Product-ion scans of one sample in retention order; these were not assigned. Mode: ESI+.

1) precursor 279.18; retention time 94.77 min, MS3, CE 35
80.7946:12 94.9109:14 133.2466:17 148.8878:16 166.7137:11
182.8822:92 189.0327:9 201.2461:8 221.1308:100 233.4004:23
237.1078:50 243.0688:28 247.4123:9 261.1246:39

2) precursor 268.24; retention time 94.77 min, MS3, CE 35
212.0796:100 252.1852:5

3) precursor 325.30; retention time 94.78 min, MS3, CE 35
136.9367:10 140.6948:23 151.0749:12 156.8143:18 163.1522:14
168.8700:16 173.0520:9 185.0862:14 191.1283:13 209.4927:19
227.1643:12 247.1193:56 307.2441:100 316.7852:7

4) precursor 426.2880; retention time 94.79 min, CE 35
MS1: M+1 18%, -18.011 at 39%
195.1234:20 269.1828:18 281.2089:35 283.2223:29 286.3448:29
339.3683:39 352.3419:18 354.2752:26 376.2220:18 382.0121:17
390.9207:30 407.7588:50 408.4624:100 409.4322:36

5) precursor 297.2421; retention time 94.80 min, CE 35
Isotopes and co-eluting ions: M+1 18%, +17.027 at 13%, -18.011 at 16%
197.1075:10 221.2421:5 239.2601:14 279.1860:100

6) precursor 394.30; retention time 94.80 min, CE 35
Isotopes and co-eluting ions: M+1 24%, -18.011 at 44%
280.1573:81 286.8904:34 327.0087:51 358.9670:76 360.4322:37
385.3246:100

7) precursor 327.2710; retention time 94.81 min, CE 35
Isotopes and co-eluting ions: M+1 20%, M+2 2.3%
228.1681:6 279.2386:15 297.2789:23 310.2308:100

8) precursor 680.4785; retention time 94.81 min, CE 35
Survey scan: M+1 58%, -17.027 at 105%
331.2906:24 465.4050:12 545.7691:21 635.4586:27 636.3270:18
663.1254:100 663.8502:29 664.7366:10

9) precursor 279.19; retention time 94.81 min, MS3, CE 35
80.8711:15 97.2571:40 108.8305:30 119.0547:15 120.9698:20
155.0146:17 161.1409:23 183.1218:79 211.3427:18 221.1585:100
223.2044:37 243.1006:25 251.1747:31 261.3150:51

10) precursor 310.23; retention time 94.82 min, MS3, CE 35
102.0283:24 129.0544:39 130.1698:92 138.0003:22 154.6380:47
159.2612:100 169.1852:66 169.9754:42 197.0659:66 228.0979:21
240.3630:63 242.1818:62 281.9890:38 292.2522:61

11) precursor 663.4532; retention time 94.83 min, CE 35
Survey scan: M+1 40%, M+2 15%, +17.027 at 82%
220.8778:11 551.3574:46 607.2361:100

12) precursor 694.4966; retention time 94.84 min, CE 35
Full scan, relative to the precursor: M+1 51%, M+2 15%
607.4858:6 663.3307:100

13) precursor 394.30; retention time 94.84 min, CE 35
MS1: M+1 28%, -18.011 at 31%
123.0346:15 230.0111:8 241.0471:10 274.9912:17 326.9726:28
345.1891:33 348.2595:10 362.1747:8 363.9954:17 370.7154:13
376.2366:100 377.2781:49

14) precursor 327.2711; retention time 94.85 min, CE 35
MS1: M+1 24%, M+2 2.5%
228.1630:6 279.2736:18 282.3230:5 292.0946:7 297.2282:21
310.2639:100

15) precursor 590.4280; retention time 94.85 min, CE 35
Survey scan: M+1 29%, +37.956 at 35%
379.1656:4 447.2293:13 573.3091:100

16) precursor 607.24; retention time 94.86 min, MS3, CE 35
495.2653:29 551.3630:100

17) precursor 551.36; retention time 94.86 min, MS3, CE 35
495.3498:100

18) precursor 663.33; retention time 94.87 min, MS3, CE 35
551.2419:56 607.3794:100

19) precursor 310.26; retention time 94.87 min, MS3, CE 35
112.0876:27 137.3129:23 142.0832:10 154.8673:13 169.0677:11
182.1995:13 198.0091:11 199.0424:24 240.3033:12 260.3430:15
264.2323:11 268.2103:31 282.2278:100 292.3062:74

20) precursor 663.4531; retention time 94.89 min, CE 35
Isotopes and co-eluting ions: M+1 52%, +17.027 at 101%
551.4075:49 607.3156:100 645.6366:4

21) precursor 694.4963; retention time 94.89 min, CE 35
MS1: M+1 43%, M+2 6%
607.4069:4 663.4428:100

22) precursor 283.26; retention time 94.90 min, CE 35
95.0496:5 101.0007:9 115.0707:20 122.9076:13 135.0548:18
142.9051:4 151.1005:7 191.1194:5 195.1939:7 224.9659:12
231.1135:9 244.9611:5 247.2792:59 265.2331:100

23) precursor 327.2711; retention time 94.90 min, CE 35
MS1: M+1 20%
129.0463:9 167.0364:4 228.1804:6 279.2248:18 282.0655:9
297.1572:28 310.1603:100 311.2328:6

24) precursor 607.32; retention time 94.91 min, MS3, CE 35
495.4282:36 551.3865:100

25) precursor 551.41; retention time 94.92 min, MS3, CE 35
495.2837:100

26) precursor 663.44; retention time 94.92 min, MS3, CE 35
551.3411:42 607.4265:100

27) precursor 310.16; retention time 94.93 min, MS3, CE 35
128.9840:32 130.0744:26 141.9450:51 157.2766:21 232.0421:12
292.3889:100

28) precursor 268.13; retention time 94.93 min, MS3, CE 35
212.1152:100 252.1347:6

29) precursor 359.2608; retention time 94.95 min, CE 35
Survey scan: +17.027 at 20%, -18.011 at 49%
247.2551:5 251.2563:32 265.3026:10 341.2743:100

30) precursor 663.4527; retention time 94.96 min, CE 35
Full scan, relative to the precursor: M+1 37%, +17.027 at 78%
551.2921:50 607.4235:100

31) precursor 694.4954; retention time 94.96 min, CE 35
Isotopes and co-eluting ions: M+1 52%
607.2604:8 663.3732:100

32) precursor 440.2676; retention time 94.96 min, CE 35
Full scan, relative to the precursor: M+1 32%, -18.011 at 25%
172.9632:26 345.6919:17 350.1972:13 356.8543:13 363.2786:14
369.2299:12 373.3442:22 384.3299:16 394.3131:31 404.6747:20
409.2167:18 421.2083:31 422.2585:100 425.4460:13

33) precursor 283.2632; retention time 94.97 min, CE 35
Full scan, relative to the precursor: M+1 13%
94.9224:5 97.0166:5 107.0633:6 108.9891:9 120.9597:7
135.0804:8 149.1205:7 191.1927:7 225.0912:9 237.2540:6
239.1005:7 241.0509:6 247.1537:64 265.1886:100

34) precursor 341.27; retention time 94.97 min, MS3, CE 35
107.0512:8 109.0565:6 120.8111:14 122.9328:6 158.8956:30
173.1165:11 187.1551:24 233.1932:100 235.2145:5 247.4704:20
251.2901:93 257.3566:5 267.5399:8 323.1841:13

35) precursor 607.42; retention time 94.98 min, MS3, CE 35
495.3387:38 551.3475:100

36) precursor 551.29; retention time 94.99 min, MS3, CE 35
495.3298:100

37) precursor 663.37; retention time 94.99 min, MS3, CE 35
495.4032:5 551.4080:42 607.3693:100

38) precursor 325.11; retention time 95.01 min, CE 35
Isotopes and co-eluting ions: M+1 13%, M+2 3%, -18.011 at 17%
107.0475:5 143.9980:5 144.9207:15 150.1377:7 162.9724:8
185.0415:5 253.1803:6 258.7279:7 268.2455:100 269.1990:90
271.0659:40 288.2935:15 288.9395:81 307.1626:43

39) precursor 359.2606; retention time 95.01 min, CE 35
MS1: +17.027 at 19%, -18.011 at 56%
247.2463:4 251.2890:29 265.3222:11 341.2654:100

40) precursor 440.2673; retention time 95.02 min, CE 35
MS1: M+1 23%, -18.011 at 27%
139.0703:11 146.9805:35 160.1144:12 167.0836:18 279.2708:19
327.2258:24 357.1130:19 371.3880:12 384.2859:11 391.4318:17
404.1830:37 421.3443:33 422.1315:100 423.2547:14

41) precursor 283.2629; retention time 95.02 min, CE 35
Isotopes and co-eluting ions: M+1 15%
109.1160:10 110.9613:7 121.0371:18 135.1696:13 149.1475:8
176.9515:6 181.1712:5 199.1691:7 205.1615:8 225.0479:10
239.0976:6 241.2924:6 247.2306:76 265.2159:100

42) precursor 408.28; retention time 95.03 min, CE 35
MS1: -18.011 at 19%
146.9159:37 179.1502:43 207.0963:44 265.2691:33 281.2550:40
306.2036:42 337.2636:99 355.1243:20 359.0465:100 377.2362:57
389.4245:27 390.4364:23

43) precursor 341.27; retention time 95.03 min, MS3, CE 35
149.1323:28 233.3565:90 251.5086:46 323.4940:100

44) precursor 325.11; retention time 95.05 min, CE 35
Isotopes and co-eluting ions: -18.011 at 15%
144.9367:14 162.9768:16 211.0571:5 214.1510:5 223.2010:4
229.2303:4 247.0868:6 259.1111:7 268.1156:100 269.2471:81
270.9572:12 279.0031:6 288.9664:83 306.9699:30

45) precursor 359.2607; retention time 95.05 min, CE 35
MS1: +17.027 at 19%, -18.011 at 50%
247.2033:5 251.2168:32 265.2385:11 341.3329:100

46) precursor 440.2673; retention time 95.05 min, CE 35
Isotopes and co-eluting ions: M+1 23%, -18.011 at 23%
127.1029:12 171.1765:6 189.0440:5 193.1602:6 211.2591:11
280.7829:5 340.9384:6 373.4290:9 382.6930:17 383.4136:16
386.8404:8 409.3065:8 422.0782:100 423.2387:11

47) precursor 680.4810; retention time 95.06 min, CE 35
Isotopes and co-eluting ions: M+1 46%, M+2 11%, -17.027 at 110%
295.0505:15 305.0389:20 434.0673:21 614.5143:37 621.6332:39
649.0701:18 662.3566:100 663.9085:25

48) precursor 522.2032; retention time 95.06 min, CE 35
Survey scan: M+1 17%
339.2490:7 342.0230:38 349.3046:7 423.2203:15 432.1492:7
441.1865:5 458.4456:28 469.0132:10 473.2343:18 486.1132:10
486.8633:10 491.3147:49 503.7700:56 504.5849:100

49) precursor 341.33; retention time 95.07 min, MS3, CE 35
107.0505:33 118.6957:35 120.9790:50 131.2789:24 135.2486:86
144.9779:21 159.0872:25 173.0564:30 175.1747:21 177.3146:80
187.1759:42 201.1555:18 233.3481:81 251.3672:100

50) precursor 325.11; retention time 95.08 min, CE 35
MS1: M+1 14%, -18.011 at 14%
144.8870:11 162.9016:10 188.8270:4 210.8938:14 221.1844:12
223.0575:10 242.1067:31 268.2802:56 269.2659:76 271.1469:14
286.9609:18 288.9511:100 307.1028:35

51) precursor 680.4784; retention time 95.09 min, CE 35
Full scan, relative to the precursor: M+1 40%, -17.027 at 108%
299.0185:23 391.8558:25 492.4617:34 496.4293:40 500.1100:62
545.4179:100 550.9053:31 590.2648:34 614.1887:58 619.6365:20
630.8468:45 644.4605:26 661.9445:68 662.5622:53

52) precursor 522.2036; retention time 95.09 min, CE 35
339.6788:40 350.3578:18 373.8981:31 459.4902:100 473.4899:53
491.1114:25 503.7228:13 504.4493:88

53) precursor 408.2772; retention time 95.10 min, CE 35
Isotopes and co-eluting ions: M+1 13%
125.1436:7 251.1423:16 257.2306:11 265.1871:13 283.1141:9
295.2402:9 341.3824:32 342.9742:18 359.0898:63 362.8125:12
373.2659:35 376.3131:11 377.0721:26 390.2688:100

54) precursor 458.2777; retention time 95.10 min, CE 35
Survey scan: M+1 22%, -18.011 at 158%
154.9730:14 205.0737:24 207.0844:9 243.0449:11 295.1950:9
409.2473:13 413.4493:13 422.0266:14 423.1552:11 427.1183:14
437.9462:17 440.2747:100 441.1333:67 449.3925:10

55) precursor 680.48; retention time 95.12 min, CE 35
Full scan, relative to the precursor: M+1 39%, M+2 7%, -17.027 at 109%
215.1007:69 383.2359:15 408.2578:15 470.3364:100 550.1168:36
663.4905:96

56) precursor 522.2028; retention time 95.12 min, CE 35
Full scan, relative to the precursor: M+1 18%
341.1549:100 459.2157:47 491.5444:40 504.3495:90

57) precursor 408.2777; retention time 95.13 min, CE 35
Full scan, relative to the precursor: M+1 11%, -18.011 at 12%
171.1116:63 249.0551:43 299.2813:43 338.2523:12 341.4047:64
355.2036:31 357.7913:34 390.2210:100

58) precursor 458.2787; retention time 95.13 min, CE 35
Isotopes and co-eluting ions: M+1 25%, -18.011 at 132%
187.1438:9 274.1759:8 277.3175:9 292.3274:8 367.4156:9
388.7154:19 391.4767:10 397.0919:9 398.0465:19 400.4142:23
408.7789:23 421.4310:21 440.2199:100 441.1415:41

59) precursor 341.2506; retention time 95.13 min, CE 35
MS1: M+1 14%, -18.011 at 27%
159.0479:8 211.1487:5 323.3113:100

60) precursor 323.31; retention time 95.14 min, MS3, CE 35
110.8084:20 136.8316:11 139.1986:9 155.1617:23 174.8763:13
182.9999:22 207.1854:19 216.8139:9 247.2280:31 263.1757:15
265.4290:17 281.4186:13 295.3871:16 305.2105:100

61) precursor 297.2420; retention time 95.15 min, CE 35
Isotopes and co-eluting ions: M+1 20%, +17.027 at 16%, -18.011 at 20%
153.0718:4 196.9471:6 239.1799:14 279.2303:100

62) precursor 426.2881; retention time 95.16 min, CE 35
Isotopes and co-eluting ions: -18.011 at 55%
141.1223:10 183.1725:14 187.0127:6 191.1698:9 263.1902:15
291.2592:6 335.1272:7 339.3608:8 340.9562:10 385.8358:8
390.9640:46 408.0428:100 408.7820:22 409.4512:17

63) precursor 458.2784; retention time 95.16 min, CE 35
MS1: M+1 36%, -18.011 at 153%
152.9252:8 207.2227:19 439.9347:100 440.9010:69

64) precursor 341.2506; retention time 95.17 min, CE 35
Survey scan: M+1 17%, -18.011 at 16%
121.0203:4 143.1343:7 172.9803:5 196.9717:4 210.9848:7
247.2340:6 251.1338:4 305.3548:8 323.2007:100

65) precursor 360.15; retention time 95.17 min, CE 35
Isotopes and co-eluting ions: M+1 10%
162.8120:6 179.9614:5 248.2599:5 260.1772:4 269.2586:4
289.2578:6 310.7740:6 316.2825:6 324.8816:100 329.2594:5
341.2945:92 342.2308:88

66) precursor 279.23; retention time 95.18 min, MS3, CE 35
94.8749:16 113.0974:11 125.1103:22 139.0167:14 144.9200:27
147.0562:16 160.9956:11 183.0659:45 217.1647:15 221.2673:100
235.2986:15 237.2093:47 243.4153:22 261.0827:77

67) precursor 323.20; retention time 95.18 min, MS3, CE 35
134.7825:32 138.9712:18 143.1012:25 149.1293:23 169.0520:100
177.2261:24 183.1302:45 197.1848:18 205.2591:26 245.0918:47
246.5364:34 247.2516:51 281.2909:38 305.2642:59

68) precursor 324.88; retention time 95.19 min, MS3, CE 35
163.0085:100 271.0632:42

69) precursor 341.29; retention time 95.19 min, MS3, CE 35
109.0599:17 120.8014:33 135.2002:30 144.9087:23 149.3574:14
151.2965:9 173.0467:27 174.1473:16 229.1476:18 233.2247:53
247.2130:27 251.3167:100 259.2603:35 323.3137:55

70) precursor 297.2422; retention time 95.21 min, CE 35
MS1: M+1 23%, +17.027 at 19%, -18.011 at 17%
196.9522:6 239.1997:18 279.1348:100

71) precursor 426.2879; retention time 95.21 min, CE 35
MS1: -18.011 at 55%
205.2169:12 262.2239:15 281.2263:21 283.0687:14 299.3689:11
332.1303:23 333.8690:10 337.3892:8 339.0052:7 356.9377:10
360.3489:11 366.1844:9 381.1190:31 408.1529:100

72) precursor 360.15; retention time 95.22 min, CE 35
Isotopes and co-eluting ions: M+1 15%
179.8790:5 197.0412:6 251.1998:19 252.2551:17 265.2291:19
288.9261:5 311.2377:6 315.3307:4 324.8591:100 328.8503:6
341.2317:57 342.2847:79 351.8493:5

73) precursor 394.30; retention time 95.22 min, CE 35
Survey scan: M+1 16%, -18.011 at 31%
108.7479:31 154.3648:12 205.2968:15 345.1014:100 376.3003:54

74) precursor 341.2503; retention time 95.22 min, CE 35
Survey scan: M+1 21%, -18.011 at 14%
169.0465:5 172.9889:7 187.1603:5 211.0657:6 247.2153:7
305.3203:7 323.2355:100

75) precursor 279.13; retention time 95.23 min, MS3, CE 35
95.0116:7 97.0128:28 133.2433:6 139.0233:9 168.9869:9
181.1033:10 183.0186:55 203.2166:37 219.3960:12 221.2339:100
237.0979:56 237.7085:8 243.2467:38 261.2798:29

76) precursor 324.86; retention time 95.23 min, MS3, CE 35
162.9397:77 271.0291:55 288.8523:100 307.0851:26

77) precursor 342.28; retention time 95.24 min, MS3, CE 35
107.0601:12 122.0296:62 144.9483:16 163.8787:18 174.1760:27
177.2038:9 209.9131:14 233.3405:44 248.3526:31 252.2360:37
257.5356:18 258.6483:36 259.3214:8 324.3100:100

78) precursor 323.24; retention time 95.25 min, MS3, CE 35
105.0427:7 129.2559:22 149.0788:9 157.0746:12 163.1166:7
168.9563:30 182.9456:6 197.0244:18 245.0551:7 247.2896:10
277.4827:7 287.2333:13 295.3655:19 305.0004:100

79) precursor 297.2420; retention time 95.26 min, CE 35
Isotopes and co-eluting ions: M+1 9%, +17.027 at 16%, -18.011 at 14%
139.0248:7 197.0833:8 239.2885:9 279.2220:100

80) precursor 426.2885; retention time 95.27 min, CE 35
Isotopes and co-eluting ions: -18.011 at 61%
173.1070:16 181.0087:16 306.9550:19 342.9609:14 357.2561:20
359.3353:23 373.1054:14 379.9331:19 382.8668:22 395.0952:18
407.2206:16 408.1581:100 409.1479:19 409.7633:13

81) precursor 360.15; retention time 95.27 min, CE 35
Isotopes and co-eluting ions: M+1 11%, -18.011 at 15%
149.9299:5 180.1247:6 232.8919:4 235.1449:6 251.1656:18
252.2635:13 270.7452:4 311.3166:6 324.7814:100 341.3076:55
342.1720:78 342.9651:9

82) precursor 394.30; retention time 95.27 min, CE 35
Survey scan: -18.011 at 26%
232.8136:21 267.1497:57 316.2476:74 321.9495:23 331.1616:43
335.6587:54 345.1034:54 358.1242:100 358.8215:41 362.8963:54
376.1828:98

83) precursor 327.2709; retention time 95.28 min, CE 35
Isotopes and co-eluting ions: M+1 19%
214.0042:4 242.2230:4 250.1954:7 279.2631:13 292.1424:5
297.2331:22 310.1646:100

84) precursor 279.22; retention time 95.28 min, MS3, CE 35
94.8530:38 108.7958:29 110.9675:13 123.1475:10 125.1334:12
131.0987:9 133.1552:15 135.1564:25 183.0868:30 203.1623:17
221.1968:100 233.3200:14 237.2339:61 261.3951:29

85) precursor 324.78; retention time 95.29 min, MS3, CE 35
289.2408:100

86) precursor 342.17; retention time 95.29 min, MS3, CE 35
121.0115:68 135.3055:26 136.1207:29 178.2969:50 187.9038:19
200.1922:20 234.2890:73 247.2407:17 251.1761:30 252.4172:100
258.0734:23 270.2101:21 288.9539:37 325.1002:34

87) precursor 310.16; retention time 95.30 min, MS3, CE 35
101.0975:5 109.8451:14 142.1037:6 142.9066:7 155.3317:12
171.0796:7 199.8801:5 214.2999:10 227.7990:7 242.0829:5
254.3338:14 268.1521:19 282.1952:100 292.3111:63

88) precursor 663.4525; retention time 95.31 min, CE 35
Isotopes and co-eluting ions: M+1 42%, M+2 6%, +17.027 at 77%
495.3218:9 551.3815:52 607.4424:100

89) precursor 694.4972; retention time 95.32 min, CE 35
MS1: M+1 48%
607.4066:11 663.3848:100

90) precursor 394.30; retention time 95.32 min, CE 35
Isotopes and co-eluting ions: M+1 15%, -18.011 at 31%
122.9573:17 175.0133:35 250.2085:20 264.9768:47 279.0123:47
314.1460:26 323.2323:21 332.2737:44 341.4189:66 344.9534:36
355.0418:52 370.8209:59 376.0602:100 377.6519:45

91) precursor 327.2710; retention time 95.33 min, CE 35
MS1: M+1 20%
214.1892:8 279.2626:23 292.3536:5 297.1688:28 310.2461:100
311.0215:6

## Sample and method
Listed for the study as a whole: food metagenome, blank sample
MS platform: LTQ-FT (Thermo Fisher Scientific)
Sample: food: Honey; organism: food metagenome
Project: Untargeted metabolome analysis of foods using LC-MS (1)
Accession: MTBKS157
